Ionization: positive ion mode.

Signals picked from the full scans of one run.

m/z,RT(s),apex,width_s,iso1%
606.602,907,2.2e1,6,-
620.601,907,1.8e1,6,-
114.016,907,2.6e1,8,-
467.275,907,5.3e0,4,-
256.916,908,2.6e1,5,-
185.994,908,1.4e1,4,-
158.958,908,1.1e1,3,-
100.213,908,5.1e0,5,-
126.961,908,4.1e0,6,-
167.990,908,1.4e1,3,-
523.518,908,1.1e1,6,-
633.626,908,8.1e0,5,-
647.644,908,7.1e0,5,-
534.497,909,2.3e1,6,-
478.429,909,6.1e0,5,-
381.197,909,6.1e0,4,-
110.020,909,3.2e1,28,-
538.534,909,2.6e1,7,-
507.264,909,2.2e1,6,-
594.597,909,2.1e1,5,-
604.571,909,1.8e1,4,-
313.908,910,2.2e1,3,-
510.497,910,1.8e1,5,-
100.083,910,6.1e0,5,-
100.962,910,2.0e1,5,-
522.503,910,2.0e1,5,-
540.541,910,2.0e1,7,-
602.569,910,1.6e1,4,-
549.531,910,1.1e1,4,-
160.982,910,7.1e0,3,-
550.533,911,2.4e1,3,-
117.964,911,2.3e1,11,-
634.617,911,2.1e1,8,-
183.963,911,1.9e1,6,-
520.490,911,1.9e1,5,-
608.615,911,1.8e1,2,-
546.502,911,1.4e1,4,-
565.550,911,1.3e1,3,-
563.531,911,1.3e1,5,-
111.775,911,8.1e0,5,-
